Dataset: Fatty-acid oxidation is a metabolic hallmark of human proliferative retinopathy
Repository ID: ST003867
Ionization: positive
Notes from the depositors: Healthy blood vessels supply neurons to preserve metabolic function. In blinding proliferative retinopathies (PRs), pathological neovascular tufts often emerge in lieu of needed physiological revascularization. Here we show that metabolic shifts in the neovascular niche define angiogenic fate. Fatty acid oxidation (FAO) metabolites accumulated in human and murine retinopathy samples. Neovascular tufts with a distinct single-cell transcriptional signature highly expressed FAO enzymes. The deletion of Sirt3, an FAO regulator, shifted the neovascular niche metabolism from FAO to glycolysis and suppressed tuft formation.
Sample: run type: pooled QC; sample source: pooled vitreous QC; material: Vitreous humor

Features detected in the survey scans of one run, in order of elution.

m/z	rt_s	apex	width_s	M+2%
323.988	245	1.1e5	28	-
206.067	245	8.2e4	4	-
231.088	247	2.4e5	7	-
175.072	247	1.9e5	12	-
86.060	247	3.4e5	10	-
209.062	247	1.0e5	3	-
247.081	248	2.5e5	13	-
245.071	248	1.5e5	14	-
209.051	248	1.2e5	10	-
214.085	248	1.0e5	18	-
213.053	248	3.2e5	12	-
115.050	248	2.3e5	9	-
121.040	248	2.3e5	8	-
177.078	248	1.5e5	9	-
170.970	248	1.3e5	51	-
169.061	248	1.0e5	12	-
220.085	248	9.1e4	9	-
151.051	249	1.1e5	14	-
193.061	249	9.3e4	13	-
366.068	250	4.2e5	2	-
446.055	250	1.5e5	44	-
416.216	251	2.3e5	3	-
448.052	251	9.0e4	39	-
180.049	251	3.3e5	14	-
338.051	251	2.9e5	60	-
223.072	251	2.1e5	13	-
147.077	251	1.0e5	10	-
267.059	252	1.3e6	11	-
118.086	252	4.0e5	15	-
116.071	252	2.0e5	9	-
444.058	252	1.2e5	25	-
672.527	252	1.2e5	22	-
209.060	252	9.3e4	12	-
245.083	252	1.3e5	13	-
133.061	252	1.2e5	8	-
125.035	253	6.2e5	13	-
259.093	253	3.6e5	13	-
177.044	253	1.3e5	55	-
214.085	253	1.0e5	9	-
113.035	253	8.9e4	18	-
227.212	253	2.9e5	14	-
191.046	254	9.9e5	14	-
584.475	254	1.1e5	53	-
144.066	254	1.0e6	13	-
366.068	254	8.7e5	3	-
368.083	254	3.9e5	2	-
658.512	254	2.8e5	16	-
167.046	254	2.7e5	14	-
128.107	254	2.2e5	10	-
270.218	254	1.8e5	14	-
211.060	254	1.7e5	12	-
246.074	254	1.6e5	14	-
227.067	255	6.2e5	14	-
158.082	255	4.1e5	9	-
204.087	255	3.7e5	15	-
214.085	255	1.3e5	4	-
366.928	255	9.1e4	13	-
286.104	256	4.6e5	9	-
340.048	256	2.4e5	61	-
644.496	256	1.9e5	18	-
341.306	256	1.1e5	38	-
373.234	256	9.7e4	10	-
655.317	256	9.5e4	5	-
217.107	257	4.9e5	3	-
280.121	257	1.5e5	10	-
74.097	257	1.3e6	146	-
286.077	257	1.9e5	10	-
77.039	257	8.2e4	16	-
297.064	258	8.9e4	8	-
298.098	258	1.6e5	7	-
392.068	259	2.6e5	10	-
314.091	259	1.3e5	10	-
126.030	259	8.8e4	12	-
85.029	259	1.2e6	6	-
195.113	259	1.1e6	7	-
112.051	259	6.8e5	10	-
144.102	259	3.5e5	7	-
248.077	259	1.0e5	9	-
201.124	259	8.4e4	9	-
210.063	260	8.9e5	12	-
170.033	260	6.4e5	12	-
184.047	260	4.4e5	11	-
401.965	260	1.4e5	24	-
196.126	260	9.7e4	12	-
224.989	260	9.4e4	13	-
191.018	260	2.8e5	10	-
185.031	260	2.0e5	11	-
214.095	260	1.8e5	16	-
214.096	260	1.8e5	5	-
126.092	260	1.2e5	7	-
403.011	260	1.0e5	11	-
141.041	261	8.9e5	11	-
147.011	261	1.2e5	8	-
279.054	261	1.1e5	9	-
77.039	261	9.7e4	7	-
263.103	261	8.8e4	9	-
213.000	262	1.9e5	10	-
133.086	262	1.7e5	10	-
196.117	262	1.0e5	7	-
167.021	262	8.0e4	8	-
